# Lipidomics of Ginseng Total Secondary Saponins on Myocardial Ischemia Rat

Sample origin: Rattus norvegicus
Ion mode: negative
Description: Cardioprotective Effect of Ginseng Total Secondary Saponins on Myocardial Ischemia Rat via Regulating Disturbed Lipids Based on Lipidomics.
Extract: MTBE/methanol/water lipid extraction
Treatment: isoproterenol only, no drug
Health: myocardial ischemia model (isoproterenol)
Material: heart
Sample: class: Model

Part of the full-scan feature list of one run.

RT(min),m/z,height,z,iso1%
3.29,723.503,1.4e4,1,38
3.40,836.588,2.9e4,1,50
6.65,661.276,9.2e4,1,30
6.65,683.258,2.2e4,1,21
6.81,601.256,2.2e5,1,27
6.83,623.237,4.6e4,1,29
6.99,498.264,2.8e4,1,22
7.05,595.290,1.1e5,1,32
7.05,663.277,2.5e4,1,27
7.07,643.289,1.8e4,1,25
7.07,987.681,1.5e4,1,51
7.08,538.316,5.0e4,1,27
7.10,619.289,3.1e5,1,29
7.10,687.276,5.2e4,1,35
7.12,713.474,2.2e4,1,37
7.14,826.559,2.5e4,1,45
7.16,568.269,1.3e5,1,32
7.16,853.578,4.5e4,1,43
7.16,740.493,4.3e4,1,34
7.16,520.269,3.2e4,1,25
7.19,566.251,1.7e4,1,28
7.21,544.269,1.3e5,1,31
7.23,595.290,5.8e4,1,30
7.27,687.277,2.1e4,1,34
7.29,538.316,5.3e4,1,28
7.34,989.675,3.4e4,1,57
7.34,1102.760,3.0e4,1,72
7.34,555.273,2.9e4,1,25
7.34,520.268,2.3e4,1,25
7.36,575.260,2.4e4,1,24
7.38,507.273,9.7e4,1,23
7.39,571.288,1.7e4,1,24
7.41,680.317,6.2e4,1,33
7.41,570.283,2.0e4,-,-
7.43,612.329,7.0e5,1,31
7.43,632.317,1.4e5,1,32
7.43,700.304,1.5e4,1,30
7.45,564.329,1.5e6,1,25
7.45,1083.663,1.0e5,1,54
7.45,1155.663,2.3e4,1,51
7.45,723.501,2.1e4,1,38
7.45,836.586,2.0e4,1,36
7.45,504.309,2.0e4,-,-
7.45,1151.650,1.9e4,-,-
7.48,1107.662,1.3e5,1,63
7.48,1131.662,1.0e5,1,64
7.48,656.317,6.3e4,1,38
7.50,588.329,1.7e6,1,29
7.50,528.309,3.3e4,1,27
7.50,524.267,1.9e4,-,-
7.51,1067.609,2.6e5,1,56
7.51,592.264,6.2e4,1,24
7.51,1135.596,2.3e4,1,54
7.53,1049.562,2.1e5,1,60
7.53,572.298,1.7e4,1,22
7.53,1071.544,1.5e4,-,-
7.55,524.277,1.5e6,1,25
7.55,1032.557,1.5e4,-,-
7.56,1025.562,2.3e5,1,59
7.56,507.272,1.0e5,1,23
7.56,476.278,7.2e4,1,20
7.56,1047.544,2.4e4,1,56
7.58,977.563,5.8e4,1,46
7.58,1008.557,1.9e4,1,53
7.60,1001.561,7.5e5,1,58
7.60,1023.544,5.4e4,1,48
7.60,500.781,2.5e4,-,-
7.61,500.277,1.8e6,1,23
7.61,571.288,2.8e4,1,28
7.63,1019.609,1.3e5,1,55
7.63,1087.597,1.6e4,1,49
7.65,564.330,5.8e5,1,28
7.65,1043.609,1.6e5,1,60
7.66,588.329,7.7e5,1,27
7.66,1107.662,3.7e4,1,55
7.66,632.317,3.0e4,1,26
7.66,1083.662,2.1e4,1,68
7.66,1131.662,2.0e4,1,59
7.68,592.264,5.9e4,1,31
7.68,1049.563,5.9e4,1,59
7.68,656.317,3.2e4,-,-
7.70,597.303,4.5e4,1,33
7.71,614.345,7.0e4,1,34
7.73,977.563,1.1e5,1,56
7.73,476.278,5.4e4,1,25
7.73,544.265,2.9e4,1,26
7.73,582.283,2.2e4,1,43
7.73,999.544,2.0e4,1,56
7.73,953.563,1.9e4,1,48
7.73,1069.620,1.8e4,1,49
7.75,500.277,1.6e6,1,21
7.75,1001.562,3.6e5,1,51
7.75,1023.544,4.4e4,1,60
7.77,568.265,9.7e4,1,29
7.78,1027.578,9.9e4,1,60
7.78,558.283,5.2e4,1,33
7.80,526.293,5.2e5,1,27
7.80,995.609,7.4e4,1,56
7.80,522.283,6.4e4,1,29
7.80,495.251,4.1e4,1,26
7.80,1053.594,3.2e4,1,65
7.80,996.535,1.5e4,1,58
7.82,1021.625,6.5e4,1,61
7.82,594.280,3.3e4,-,-
7.83,540.329,1.1e6,1,23
7.83,608.317,7.8e4,1,29
7.83,1035.662,5.9e4,1,53
7.83,471.250,2.0e4,-,-
7.87,590.345,5.4e4,1,26
7.87,942.583,4.3e4,1,55
7.87,966.583,2.9e4,1,47
7.87,948.536,1.8e4,1,50
7.89,471.251,9.2e4,1,27
7.89,447.251,6.7e4,1,21
7.89,597.303,5.4e4,1,29
7.89,919.510,4.1e4,1,51
7.89,614.345,4.0e4,1,37
7.89,539.238,3.1e4,1,29
7.89,895.510,2.3e4,1,50
7.89,943.509,1.7e4,1,49
7.89,978.604,1.7e4,1,41
7.90,483.272,5.6e4,1,29
7.90,931.530,1.6e4,1,52
7.90,900.536,1.5e4,1,38
7.92,551.259,2.7e4,1,21
7.94,502.293,1.9e4,1,28
7.94,1010.572,1.7e4,1,59
7.94,979.578,1.6e4,1,49
7.96,526.293,3.1e5,1,29
7.96,594.280,4.1e4,1,31
7.96,1053.594,1.4e4,1,56
7.97,572.298,5.5e4,1,28
7.97,509.288,3.8e4,-,-
7.97,853.575,3.1e4,1,55
7.99,1021.625,3.2e4,1,56
8.01,1004.620,1.9e4,1,52
8.03,676.304,2.2e4,1,35
8.04,540.329,2.3e6,1,25
8.04,1035.662,2.7e5,1,58
8.04,608.317,1.5e5,1,27
8.04,1103.650,4.1e4,1,63
8.04,723.501,2.1e4,1,33
8.06,836.585,1.8e4,1,55
8.08,1061.677,6.8e4,1,55
8.08,480.309,1.9e4,1,38
8.10,947.609,1.6e5,1,50
8.10,1015.597,1.8e4,1,52
8.11,979.578,5.0e4,1,53
8.11,1047.640,2.2e4,1,58
8.11,594.280,1.6e4,-,-
8.11,502.294,1.4e4,-,-
8.13,905.563,2.7e5,1,45
8.13,927.545,3.9e4,1,46
8.13,572.298,3.1e4,1,35
8.13,1041.613,2.6e4,1,58
8.15,566.345,7.6e5,-,-
8.15,452.278,3.2e5,1,19
8.15,973.625,2.1e5,1,50
8.15,520.265,4.2e4,1,23
8.15,1087.694,3.0e4,1,54
8.15,568.352,2.8e4,1,15
8.16,588.252,1.6e4,1,33
8.20,931.578,3.2e4,1,58
8.20,826.558,2.6e4,-,-
8.20,713.473,2.1e4,-,-
8.22,509.288,4.4e4,1,24
8.24,546.281,4.1e4,1,30
8.24,957.594,3.3e4,1,52
8.24,552.309,2.0e4,1,35
8.24,1005.594,1.6e4,1,51
8.25,423.251,9.9e4,-,-
8.25,876.537,1.8e4,1,49
8.25,478.286,1.7e4,-,-
8.25,423.246,1.6e4,-,-
8.27,902.552,7.4e4,1,46
8.27,491.239,4.0e4,1,20
8.27,924.534,1.7e4,1,48
8.29,616.360,1.2e5,1,35
8.29,847.509,9.1e4,1,48
8.29,994.614,2.4e4,1,49
8.29,869.492,2.4e4,1,34
8.31,944.598,8.1e4,1,59
8.31,424.255,2.1e4,-,-
8.31,1012.586,1.4e4,1,44
8.33,634.332,6.1e4,1,30
8.33,1087.694,2.8e4,1,51
8.35,566.345,9.3e5,1,26
8.36,1049.656,6.2e4,1,65
8.36,999.641,3.6e4,1,58
8.36,952.568,3.1e4,1,50
8.38,1057.624,9.7e4,1,61
8.38,596.296,8.7e4,1,28
8.38,1079.607,2.0e4,1,41
8.40,528.308,1.1e6,1,28
8.40,526.351,5.2e4,1,26
8.42,478.293,5.1e5,1,26
8.42,1007.609,1.5e5,1,57
8.42,1029.592,2.7e4,1,63
8.42,592.361,2.5e4,1,30
8.42,599.319,1.8e4,1,36
8.43,957.594,1.7e5,1,47
8.45,546.280,1.1e5,1,25
8.45,979.576,3.2e4,1,57
8.45,614.267,1.8e4,1,28
8.54,1057.626,5.4e4,1,54
8.56,449.267,6.3e4,1,23
8.56,978.584,4.5e4,1,63
8.56,1000.566,1.5e4,1,42
8.58,554.346,5.9e4,1,27
8.58,899.541,2.0e4,1,46
8.58,528.300,1.8e4,1,38
8.60,592.362,2.8e4,1,29
8.60,517.255,2.0e4,1,20
8.63,599.319,3.4e5,1,29
8.63,667.307,3.9e4,1,31
8.65,499.283,2.4e4,1,22
8.65,854.580,1.9e4,1,31
8.67,466.294,3.1e4,1,21
8.67,741.495,1.9e4,-,-
8.69,552.367,4.4e4,1,31
8.69,534.281,2.2e4,1,23
8.69,504.310,1.5e4,1,27
8.71,853.576,4.1e4,-,-
8.72,740.492,4.7e4,-,-
8.74,524.299,2.5e5,1,26
8.74,546.282,3.9e4,1,31
8.74,592.287,2.2e4,1,28
8.74,1049.607,1.7e4,1,54
8.81,554.326,2.7e4,1,23
8.96,511.304,1.7e5,1,22
8.96,579.291,2.7e4,1,31
8.98,992.621,2.9e4,1,47
9.00,480.309,3.2e5,1,19
9.00,961.626,7.1e4,1,47
9.00,548.297,6.8e4,1,31
9.00,983.608,2.3e4,1,48
9.00,616.284,2.0e4,1,31
9.03,530.325,1.5e4,-,-
9.09,636.348,1.8e5,1,28
9.09,739.531,3.0e4,1,54
9.09,704.336,2.8e4,1,38
9.09,723.502,1.8e4,1,44
9.09,585.351,1.6e4,1,31
9.11,1091.725,3.3e5,1,55
9.11,715.531,9.0e4,1,46
9.11,508.341,5.2e4,1,18
9.11,1159.715,2.5e4,1,56
9.11,714.535,2.2e4,1,24
9.11,558.333,1.6e4,1,29
9.12,568.361,3.0e6,1,26
9.12,552.330,1.6e4,-,-
9.14,1071.660,3.4e4,1,67
9.16,1003.671,3.8e5,1,52
9.17,854.580,1.5e4,1,31
9.17,1051.594,1.5e4,1,52
9.19,480.309,2.5e6,1,20
9.21,961.622,1.5e6,1,47
9.21,548.296,9.9e4,-,-
9.21,480.812,6.3e4,-,-
9.21,918.583,2.3e4,1,58
9.22,983.605,1.4e5,1,47
9.22,853.576,4.5e4,-,-
9.25,452.284,2.0e4,1,34
9.27,932.597,4.0e5,1,47
9.27,549.299,2.9e4,1,17
9.29,903.571,3.2e5,1,50
9.29,954.579,6.3e4,1,47
9.29,466.299,1.7e4,2,43
9.30,451.282,6.0e5,1,24
9.30,925.553,3.9e4,1,50
9.30,538.314,2.9e4,1,27
9.32,519.270,1.1e5,1,26
9.32,594.377,2.0e4,1,27
9.34,587.257,1.9e4,1,25
9.37,740.492,3.7e4,1,41
9.37,556.340,3.1e4,1,27
9.37,826.557,2.4e4,1,47
9.39,506.325,4.7e4,1,28
9.45,554.383,1.9e4,1,21
9.52,464.315,1.5e4,1,25
9.57,667.532,1.1e5,1,40
9.57,666.536,2.9e4,1,19
9.59,582.378,3.0e4,1,30
9.68,494.326,6.2e4,1,26
9.70,562.313,1.8e4,1,26
9.79,719.563,2.0e5,1,45
9.79,718.568,4.5e4,1,21
9.79,723.503,1.5e4,1,48
9.81,769.580,1.7e4,1,46
9.81,601.255,1.6e4,1,36
10.03,596.394,1.6e4,1,30
10.12,508.341,2.3e4,1,28
10.25,465.305,1.7e4,1,24
10.30,758.403,3.6e4,1,48
10.30,712.397,2.5e4,1,42
10.36,776.413,3.2e4,1,47
10.41,836.587,4.4e4,1,49
10.43,723.595,2.1e6,1,43
10.43,722.598,4.1e5,-,-
10.43,740.493,8.3e4,1,31
10.43,853.577,7.9e4,1,43
10.43,826.559,6.1e4,1,48
10.43,713.474,4.9e4,1,41
10.43,791.583,3.0e4,-,-
10.43,455.319,2.0e4,-,-
10.43,808.573,1.7e4,1,40
10.49,760.418,3.6e5,1,44
10.49,714.413,1.9e5,1,47
10.49,996.671,2.0e4,1,69
10.50,750.389,1.1e5,1,46
10.50,777.408,7.6e4,1,47
10.50,828.407,3.9e4,1,46
10.50,799.430,3.5e4,1,50
10.56,744.441,3.4e4,1,38
10.58,698.417,1.2e6,1,45
10.58,734.394,1.7e5,1,49
10.58,761.411,6.6e4,1,53
10.58,1006.691,3.2e4,1,49
10.58,783.434,2.9e4,1,52
10.58,980.674,2.8e4,1,48
10.58,745.443,1.9e4,-,-
10.59,744.421,6.3e6,1,47
10.59,508.282,3.9e4,1,26
10.59,723.503,2.3e4,1,39
10.59,954.659,1.6e4,1,32
10.61,555.311,1.7e4,-,-
10.73,723.502,9.7e4,1,37
10.73,836.587,4.5e4,1,46
10.75,740.492,1.2e5,1,36
10.75,853.577,9.1e4,1,45
10.75,713.474,8.5e4,1,34
10.75,826.559,7.8e4,1,46
10.84,923.506,5.8e5,1,47
10.84,945.488,7.4e4,1,51
10.84,461.753,2.4e4,2,44
10.84,1013.477,1.8e4,1,43
11.12,419.296,4.4e4,1,30
11.17,925.523,4.2e4,1,52
11.21,878.480,1.5e4,-,-
11.23,723.502,1.0e5,1,35
11.23,713.473,9.3e4,1,39
11.23,826.559,8.8e4,1,44
11.23,837.590,1.8e4,1,30
11.26,862.487,2.0e4,-,-
11.28,879.477,1.5e4,1,40
11.30,945.488,3.9e4,1,49
11.32,923.506,3.5e5,1,46
11.32,837.470,2.0e4,1,44
11.32,461.753,1.5e4,2,41
11.37,865.505,1.0e5,1,64
11.41,431.742,4.5e4,2,60
11.41,953.454,2.8e4,1,51
11.41,887.486,1.6e4,1,54
11.43,863.483,1.4e6,1,45
11.43,885.466,1.2e5,1,49
11.48,841.502,7.9e4,1,43
11.54,817.503,5.7e4,1,51
11.57,564.345,3.6e4,1,37
11.57,639.411,3.4e4,1,34
11.59,849.469,4.3e4,1,50
11.63,925.523,3.9e4,1,49
11.63,867.518,3.0e4,1,47
11.70,769.502,1.8e5,1,45
11.70,826.557,1.1e5,1,44
11.70,853.576,1.1e5,1,47
11.70,941.702,4.7e4,-,-
11.70,939.642,3.0e4,1,46
11.70,940.706,3.0e4,-,-
11.70,738.508,2.4e4,1,42
11.70,915.705,2.3e4,1,63
11.70,966.662,1.7e4,1,61
11.72,723.503,2.0e4,-,-
11.74,869.533,3.1e5,1,52
11.74,843.517,9.7e4,1,48
11.74,922.560,2.5e4,1,61
11.74,818.506,2.0e4,-,-
11.74,830.497,2.0e4,1,57
11.75,863.483,9.0e5,1,45
11.75,857.518,8.2e4,1,46
11.75,793.503,7.2e4,1,49
11.75,839.484,5.0e4,1,57
11.75,431.742,3.6e4,2,43
11.75,806.497,2.3e4,1,48
11.75,889.500,2.2e4,1,53
11.77,887.483,5.2e4,1,49
11.77,575.357,4.2e4,1,31
11.77,764.523,3.5e4,1,52
11.77,943.700,3.5e4,1,58
11.77,795.519,3.3e4,1,55
11.77,942.705,2.9e4,-,-
11.77,836.586,2.7e4,1,51
11.77,574.360,2.2e4,-,-
11.77,432.750,1.5e4,2,45
11.79,819.517,2.8e5,1,50
11.79,745.550,1.3e5,1,39
11.79,531.350,5.8e4,1,37
11.79,743.487,2.3e4,1,40
11.79,813.537,2.0e4,1,42
11.79,834.507,1.7e4,-,-
11.81,881.518,4.9e4,1,52
